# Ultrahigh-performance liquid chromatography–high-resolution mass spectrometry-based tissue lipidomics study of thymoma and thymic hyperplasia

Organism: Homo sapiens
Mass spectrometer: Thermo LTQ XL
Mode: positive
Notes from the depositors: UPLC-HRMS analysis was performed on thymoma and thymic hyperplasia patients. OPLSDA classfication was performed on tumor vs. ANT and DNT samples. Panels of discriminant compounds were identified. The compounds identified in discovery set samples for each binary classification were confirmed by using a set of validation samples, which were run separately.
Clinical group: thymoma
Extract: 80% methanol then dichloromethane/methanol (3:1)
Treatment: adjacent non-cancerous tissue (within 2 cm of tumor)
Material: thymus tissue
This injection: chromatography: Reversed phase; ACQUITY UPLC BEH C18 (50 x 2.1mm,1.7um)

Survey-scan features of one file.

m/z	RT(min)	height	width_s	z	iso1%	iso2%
429.367	10.13	1.0e4	19	-	-	-
236.113	10.13	7.5e3	36	-	-	-
189.102	10.15	6.4e4	58	-	-	-
752.584	10.15	2.3e4	11	-	-	-
798.637	10.15	1.6e4	20	1	52	-
199.977	10.15	1.2e4	10	-	-	-
702.586	10.15	8.4e3	12	-	-	-
752.641	10.15	7.6e3	13	-	-	-
384.360	10.17	2.3e4	20	1	25	-
384.335	10.17	2.2e4	10	-	-	-
732.554	10.17	2.0e4	15	-	-	-
702.512	10.17	1.8e4	8	1	42	-
752.605	10.17	1.7e4	14	1	42	-
752.629	10.17	1.4e4	8	-	-	-
384.364	10.17	1.2e4	10	-	-	-
338.335	10.17	7.6e3	7	-	-	-
429.472	10.18	8.2e3	6	-	-	-
702.577	10.21	8.2e3	6	-	-	-
1181.986	10.21	8.1e3	13	-	-	-
356.352	10.23	1.4e4	57	-	-	-
198.112	10.24	1.9e4	25	-	-	-
199.980	10.24	1.2e4	8	-	-	-
733.557	10.24	1.0e4	15	-	-	-
384.366	10.24	9.8e3	8	-	-	-
759.607	10.24	7.4e3	12	-	-	-
610.568	10.29	1.4e4	14	-	-	-
610.515	10.31	1.5e4	14	-	-	-
998.833	10.31	1.4e4	15	1	82	38
729.581	10.32	7.4e3	8	-	-	-
1080.737	10.32	7.4e3	15	-	-	-
575.496	10.34	7.9e3	14	-	-	-
781.607	10.35	1.5e4	14	-	-	-
617.502	10.35	1.5e4	12	-	-	-
611.522	10.37	7.4e3	9	-	-	-
199.975	10.38	1.1e4	7	-	-	-
273.494	10.38	7.8e3	28	-	-	-
804.589	10.40	1.0e4	15	-	-	-
601.514	10.42	8.5e3	20	-	-	-
575.501	10.42	7.1e3	11	-	-	-
116.081	10.42	7.1e3	27	-	-	-
774.562	10.43	1.5e4	18	1	67	-
610.521	10.43	1.3e4	11	-	-	-
429.415	10.45	7.6e3	21	-	-	-
384.356	10.46	2.6e4	43	1	27	-
636.576	10.46	2.4e4	6	-	-	-
384.336	10.46	2.4e4	31	1	30	-
636.533	10.46	2.2e4	10	1	41	-
786.568	10.48	7.1e3	8	-	-	-
151.036	10.50	8.2e3	11	-	-	-
384.322	10.51	1.2e4	5	-	-	-
1024.850	10.51	9.8e3	13	-	-	-
798.622	10.51	7.7e3	16	-	-	-
643.517	10.53	1.1e4	17	-	-	-
1106.755	10.53	8.8e3	12	-	-	-
636.584	10.54	1.7e4	13	1	44	-
636.613	10.54	8.5e3	9	-	-	-
636.515	10.54	8.3e3	11	-	-	-
657.501	10.54	7.2e3	10	-	-	-
704.561	10.56	1.5e4	8	-	-	-
732.588	10.56	1.1e4	19	-	-	-
384.365	10.56	1.0e4	16	-	-	-
636.595	10.56	9.3e3	9	-	-	-
1025.852	10.56	8.7e3	20	-	-	-
658.489	10.57	7.0e4	16	1	18	-
772.639	10.57	1.3e4	6	-	-	-
824.651	10.57	1.1e4	19	1	54	-
807.622	10.57	1.1e4	15	1	63	-
756.580	10.57	9.7e3	22	-	-	-
642.514	10.59	6.1e4	16	-	-	-
728.619	10.59	1.8e4	14	-	-	-
772.604	10.59	1.0e4	10	-	-	-
384.370	10.59	1.0e4	23	-	-	-
384.325	10.59	9.0e3	42	-	-	-
787.672	10.59	7.9e3	5	-	-	-
728.630	10.62	2.5e4	6	1	45	-
728.507	10.62	1.7e4	11	1	47	-
728.496	10.62	1.6e4	13	-	-	-
728.639	10.62	1.4e4	8	-	-	-
384.373	10.62	1.1e4	16	-	-	-
728.650	10.62	9.7e3	7	-	-	-
728.470	10.62	9.4e3	11	-	-	-
755.578	10.64	4.7e4	15	-	-	-
750.541	10.64	4.4e4	16	-	-	-
780.590	10.64	1.6e4	15	-	-	-
338.335	10.64	8.4e3	17	-	-	-
182.142	10.65	1.1e4	18	-	-	-
384.331	10.65	9.6e3	16	-	-	-
718.544	10.65	8.4e3	9	-	-	-
763.640	10.65	7.9e3	6	-	-	-
198.114	10.67	1.7e4	4	-	-	-
812.510	10.67	1.1e4	17	1	45	-
429.490	10.67	8.4e3	14	-	-	-
751.545	10.68	1.9e4	18	-	-	-
766.573	10.68	1.4e4	17	-	-	-
762.557	10.68	9.7e3	9	1	52	-
729.498	10.68	7.1e3	12	-	-	-
728.609	10.70	1.9e4	12	1	35	-
338.331	10.70	1.5e4	24	-	-	-
759.593	10.70	1.2e4	7	-	-	-
728.661	10.70	9.8e3	10	-	-	-
728.532	10.71	4.6e4	7	1	42	-
758.606	10.71	2.9e4	13	-	-	-
781.619	10.71	2.1e4	12	-	-	-
198.109	10.71	2.0e4	10	-	-	-
784.582	10.71	1.7e4	13	1	60	-
799.893	10.71	8.3e3	30	-	-	-
728.584	10.73	5.9e4	15	1	44	-
759.664	10.73	4.2e4	13	-	-	-
759.608	10.73	3.5e4	8	1	40	-
384.337	10.73	2.2e4	6	1	25	-
759.575	10.73	1.4e4	13	-	-	-
763.633	10.73	1.3e4	10	1	45	-
728.510	10.73	1.2e4	6	1	59	-
763.574	10.73	1.1e4	11	-	-	-
804.573	10.73	8.7e3	14	-	-	-
844.526	10.73	8.4e3	17	-	-	-
763.645	10.73	8.3e3	4	-	-	-
662.571	10.75	1.7e4	9	-	-	-
728.485	10.75	1.1e4	12	-	-	-
759.708	10.75	1.0e4	9	-	-	-
759.565	10.75	8.1e3	10	-	-	-
110.060	10.75	8.1e3	7	-	-	-
829.599	10.75	8.0e3	13	-	-	-
767.577	10.75	7.8e3	21	-	-	-
762.676	10.75	7.7e3	12	-	-	-
764.627	10.76	1.2e4	13	-	-	-
752.581	10.76	9.3e3	20	-	-	-
800.555	10.78	7.8e3	14	-	-	-
762.634	10.79	3.2e4	10	-	-	-
760.676	10.79	1.3e4	16	-	-	-
782.623	10.79	9.7e3	19	-	-	-
797.587	10.82	6.4e4	15	1	25	-
762.644	10.82	3.0e4	17	-	-	-
864.645	10.82	1.0e4	22	-	-	-
789.510	10.82	8.1e3	5	-	-	-
663.576	10.82	7.9e3	12	-	-	-
918.686	10.84	1.1e4	17	-	-	-
797.603	10.84	9.9e3	16	1	66	-
338.335	10.84	7.6e3	6	-	-	-
788.523	10.85	2.0e4	15	1	42	-
788.713	10.85	2.0e4	16	1	57	-
199.975	10.85	1.7e4	22	-	-	-
834.652	10.85	1.1e4	19	-	-	-
759.705	10.85	7.3e3	6	-	-	-
814.676	10.87	4.5e4	19	1	15	-
788.572	10.87	3.6e4	19	1	77	-
788.701	10.87	2.2e4	16	-	-	-
788.531	10.87	1.8e4	19	1	46	-
788.722	10.87	1.7e4	19	-	-	-
788.505	10.87	1.5e4	9	-	-	-
788.451	10.87	1.1e4	13	-	-	-
702.560	10.87	7.6e3	11	-	-	-
788.594	10.88	8.2e4	17	1	38	-
788.539	10.88	2.7e4	10	-	-	-
811.616	10.88	2.4e4	6	-	-	-
811.753	10.88	8.2e3	9	-	-	-
788.826	10.88	7.7e3	5	-	-	-
811.707	10.90	2.4e4	14	-	-	-
789.694	10.90	1.6e4	14	-	-	-
1171.956	10.90	1.2e4	13	1	78	-
198.111	10.91	2.3e4	22	-	-	-
826.570	10.91	2.2e4	16	1	51	-
413.785	10.91	1.4e4	13	-	-	-
273.494	10.91	1.1e4	20	-	-	-
718.541	10.91	1.0e4	8	1	42	-
197.408	10.91	8.7e3	20	-	-	-
789.722	10.91	8.1e3	11	-	-	-
881.630	10.91	8.1e3	12	1	61	-
614.548	10.91	7.3e3	18	-	-	-
197.157	10.93	1.9e4	19	-	-	-
199.976	10.93	1.4e4	6	-	-	-
789.677	10.93	1.4e4	14	-	-	-
429.503	10.93	9.8e3	13	-	-	-
905.591	10.93	8.6e3	12	-	-	-
799.904	10.93	8.5e3	12	-	-	-
966.376	10.93	8.1e3	13	-	-	-
789.739	10.93	8.1e3	10	-	-	-
788.853	10.93	8.0e3	9	-	-	-
788.680	10.95	2.9e4	22	1	48	-
425.311	10.95	9.6e3	10	-	-	-
574.554	10.95	8.1e3	9	-	-	-
788.414	10.95	7.3e3	15	3	120	-
788.394	10.95	7.1e3	9	3	204	-
833.648	10.96	2.3e4	18	-	-	-
812.597	10.96	9.0e3	11	-	-	-
788.582	11.01	6.1e4	18	1	35	-
789.654	11.01	3.5e4	10	-	-	-
811.697	11.01	2.3e4	18	-	-	-
811.641	11.01	2.2e4	16	-	-	-
812.632	11.02	2.1e4	15	-	-	-
970.717	11.02	1.6e4	12	-	-	-
798.635	11.02	1.6e4	22	1	51	27
807.634	11.02	1.3e4	17	1	53	-
811.721	11.02	1.1e4	16	-	-	-
788.476	11.02	1.0e4	22	-	-	-
199.982	11.02	1.0e4	8	-	-	-
637.624	11.02	8.6e3	18	-	-	-
855.615	11.02	7.7e3	15	-	-	-
412.303	11.04	7.5e3	12	-	-	-
275.212	11.04	7.2e3	31	-	-	-
789.554	11.05	2.1e4	22	-	-	-
811.622	11.05	1.3e4	8	-	-	-
734.605	11.05	1.1e4	17	1	46	-
716.558	11.07	1.7e4	18	1	42	-
199.977	11.07	1.4e4	6	-	-	-
428.336	11.08	1.2e4	50	-	-	-
971.720	11.08	8.9e3	12	-	-	-
788.644	11.10	4.4e4	7	-	-	-
198.113	11.10	2.0e4	16	-	-	-
789.665	11.10	1.8e4	21	-	-	-
642.514	11.12	1.4e4	15	-	-	-
199.973	11.12	1.1e4	5	-	-	-
731.580	11.12	9.4e3	14	-	-	-
786.584	11.12	7.4e3	13	-	-	-
662.571	11.13	1.6e4	15	-	-	-
644.560	11.13	1.1e4	13	-	-	-
788.584	11.15	2.3e4	11	-	-	-
338.331	11.15	1.1e4	13	-	-	-
644.597	11.16	4.8e4	14	1	40	10
664.586	11.16	2.5e4	23	1	46	15
199.976	11.16	1.2e4	4	-	-	-
384.365	11.16	8.2e3	12	-	-	-
429.517	11.18	7.9e3	9	-	-	-
598.576	11.18	7.6e3	78	-	-	-
863.852	11.19	9.4e3	14	1	74	-
663.575	11.21	9.4e3	13	-	-	-
778.575	11.23	8.2e4	15	1	38	7
681.487	11.23	9.5e3	9	-	-	-
384.372	11.24	7.4e3	13	-	-	-
384.335	11.29	1.8e4	7	1	38	-
675.675	11.29	8.9e3	84	-	-	-
198.107	11.30	1.7e4	14	-	-	-
838.685	11.30	1.2e4	27	-	-	-
824.652	11.34	8.8e3	15	1	48	-
728.584	11.35	1.2e4	23	-	-	-
822.635	11.37	9.8e3	21	1	45	-
384.336	11.38	1.8e4	22	-	-	-
199.979	11.38	9.9e3	11	-	-	-
728.523	11.38	7.1e3	17	1	66	-
837.682	11.40	2.6e4	33	-	-	-
429.417	11.40	8.6e3	29	-	-	-
790.643	11.43	1.1e4	32	-	-	-
151.061	11.45	8.3e3	25	-	-	-
338.325	11.46	8.5e3	11	-	-	-
789.592	11.48	8.6e3	31	-	-	-
789.661	11.51	1.4e4	21	-	-	-
788.669	11.51	1.0e4	33	-	-	-
788.674	11.51	9.9e3	9	-	-	-
720.553	11.51	9.7e3	14	1	43	-
171.992	11.51	8.3e3	35	-	-	-
587.547	11.53	1.6e4	16	-	-	-
811.616	11.53	8.3e3	20	-	-	-
152.071	11.54	9.5e3	33	-	-	-
948.904	11.54	9.4e3	14	1	58	-
716.559	11.59	4.2e4	16	1	49	-
766.574	11.59	1.3e4	11	1	49	-
788.651	11.61	2.3e4	17	-	-	-
429.394	11.61	1.2e4	29	-	-	-
384.325	11.61	8.2e3	36	-	-	-
788.690	11.61	7.9e3	14	-	-	-
384.339	11.62	1.8e4	5	-	-	-
780.589	11.62	1.5e4	25	-	-	-
198.108	11.62	1.5e4	15	-	-	-
772.585	11.64	1.7e4	41	-	-	-
338.334	11.66	9.6e3	39	-	-	-
756.634	11.67	1.0e4	12	1	43	-
384.336	11.69	2.0e4	23	-	-	-
776.616	11.69	1.1e4	19	1	61	33
338.327	11.69	1.0e4	11	1	33	-
790.580	11.69	9.9e3	26	-	-	-
422.303	11.70	7.7e4	258	-	-	-
384.360	11.70	2.3e4	39	1	22	-
384.356	11.70	2.1e4	53	1	24	-
788.674	11.70	8.6e3	27	-	-	-
746.607	11.72	1.2e4	12	-	-	-
746.616	11.72	7.5e3	29	-	-	-
789.560	11.75	9.2e3	18	-	-	-
768.690	11.78	1.6e4	53	-	-	-
789.665	11.78	1.4e4	33	-	-	-
746.540	11.78	8.4e3	5	-	-	-
572.441	11.80	1.3e4	68	-	-	-
605.513	11.80	9.6e3	19	-	-	-
788.595	11.82	1.2e4	14	-	-	-
605.522	11.82	9.2e3	23	-	-	-
116.081	11.83	7.9e3	54	-	-	-
160.181	11.86	7.8e3	34	-	-	-
624.555	11.90	8.9e3	16	-	-	-
198.115	11.95	1.5e4	9	-	-	-
773.588	11.95	1.0e4	33	-	-	-
824.651	11.95	9.8e3	23	-	-	-
688.587	11.96	8.1e3	14	-	-	-
840.647	11.98	7.8e3	57	-	-	-
338.334	11.98	7.6e3	18	-	-	-
845.608	12.01	1.5e4	23	1	31	-
761.653	12.06	3.9e4	18	1	42	11
844.605	12.08	3.2e4	22	-	-	-
130.159	12.11	2.5e4	119	-	-	-
747.607	12.11	1.4e4	25	-	-	-
110.060	12.13	8.7e3	51	-	-	-
790.579	12.13	7.7e3	6	-	-	-
199.979	12.14	8.2e3	30	-	-	-
818.590	12.16	6.4e4	20	1	45	-
384.337	12.16	1.9e4	21	-	-	-
338.330	12.16	9.1e3	8	-	-	-
746.604	12.18	3.4e4	27	-	-	-
813.684	12.21	7.7e4	20	1	50	12
111.091	12.21	1.4e4	14	-	-	-
384.367	12.21	8.1e3	31	-	-	-
832.696	12.23	1.6e4	20	1	30	-
742.573	12.23	1.0e4	20	1	44	-
820.595	12.23	7.1e3	25	-	-	-
789.640	12.24	8.5e3	9	-	-	-
646.576	12.24	7.3e3	19	-	-	-
431.411	12.28	2.3e4	129	-	-	-
125.986	12.29	3.5e4	152	-	-	-
776.615	12.29	7.4e3	25	-	-	-
225.149	12.31	1.1e4	125	-	-	-
831.694	12.33	3.4e4	20	-	-	-
198.111	12.41	1.0e4	5	-	-	-
198.106	12.46	1.2e4	18	-	-	-
709.514	12.46	9.9e3	112	-	-	-
152.071	12.46	9.8e3	88	-	-	-
429.417	12.47	1.1e4	19	-	-	-
429.392	12.47	9.0e3	16	1	30	-
805.678	12.47	7.8e3	19	1	66	-
802.630	12.49	1.4e4	25	-	-	-
113.107	12.49	1.3e4	125	-	-	-
825.682	12.52	1.1e4	21	-	-	-
199.980	12.52	8.0e3	20	-	-	-
803.633	12.54	7.9e3	22	-	-	-
508.507	12.57	1.2e4	14	1	30	-
866.662	12.66	7.5e3	22	-	-	-
749.624	12.72	3.9e4	25	1	26	-
427.389	12.74	1.2e4	145	-	-	-
151.035	12.74	9.9e3	62	-	-	-
586.540	12.76	1.5e4	13	1	28	-
667.526	12.82	1.5e4	15	1	50	-
683.500	12.82	1.2e4	10	1	31	-
691.605	12.82	1.1e4	16	-	-	-
199.972	12.82	8.6e3	5	-	-	-
850.666	12.82	7.7e3	51	1	71	-
782.605	12.84	1.4e4	17	1	66	-
332.331	12.84	1.2e4	96	-	-	-
103.123	12.87	3.4e4	125	-	-	-
690.602	12.87	2.1e4	15	-	-	-
384.356	12.87	1.7e4	28	1	25	-
109.076	12.87	1.1e4	35	-	-	-
1000.850	12.87	8.7e3	18	1	50	-
618.514	12.89	2.0e4	15	1	19	-
774.638	12.91	6.8e4	22	1	38	-
633.485	12.91	3.5e4	17	1	33	-
184.073	12.91	9.8e3	67	-	-	-
199.979	12.91	7.2e3	12	-	-	-
617.511	12.94	6.4e4	16	-	-	-
494.528	12.94	1.0e4	19	1	39	-
115.123	12.94	7.5e3	82	-	-	-
384.333	12.97	1.5e4	4	-	-	-
824.651	12.97	1.3e4	30	1	60	-
384.365	12.97	7.3e3	14	-	-	-
304.300	12.99	2.6e4	186	-	-	-
338.330	12.99	9.9e3	12	-	-	-
776.642	12.99	8.8e3	26	-	-	-
798.635	13.01	1.0e4	27	-	-	-
704.557	13.04	1.1e4	15	-	-	-
806.604	13.06	1.3e4	17	-	-	-
198.108	13.06	1.1e4	22	-	-	-
452.384	13.06	9.0e3	73	-	-	-
199.981	13.06	8.1e3	12	-	-	-
876.682	13.07	1.9e4	22	1	71	-
457.435	13.07	1.7e4	117	-	-	-
552.570	13.07	7.3e3	13	-	-	-
238.144	13.09	5.6e4	161	-	-	-
643.526	13.09	3.8e4	15	1	32	8
659.500	13.11	2.5e4	17	1	40	-
198.106	13.11	1.2e4	31	-	-	-
666.603	13.12	6.0e4	16	1	34	-
384.368	13.12	8.6e3	14	-	-	-
122.096	13.17	2.6e4	144	-	-	-
1134.786	13.19	1.7e4	17	1	58	26
199.975	13.19	7.9e3	28	-	-	-
384.336	13.21	1.7e4	45	-	-	-
429.391	13.21	7.7e3	37	-	-	-
732.581	13.22	6.5e4	18	1	13	-
429.395	13.24	8.7e3	11	-	-	-
429.417	13.27	1.3e4	38	-	-	-
125.071	13.29	7.4e3	10	-	-	-
125.107	13.30	2.0e4	122	-	-	-
600.568	13.30	7.7e3	13	1	46	-
623.644	13.34	3.9e4	15	1	34	10
708.510	13.34	1.7e4	123	-	-	-
273.254	13.34	8.9e3	67	-	-	-
198.109	13.35	1.1e4	16	-	-	-
961.925	13.35	1.1e4	15	1	74	24
1109.776	13.37	7.8e3	17	-	-	-
429.396	13.39	1.4e4	23	-	-	-
104.107	13.40	2.0e4	89	-	-	-
198.111	13.40	9.3e3	7	-	-	-
1108.770	13.44	1.3e4	17	-	-	-
429.418	13.49	9.7e3	32	-	-	-
436.341	13.51	2.3e4	106	-	-	-
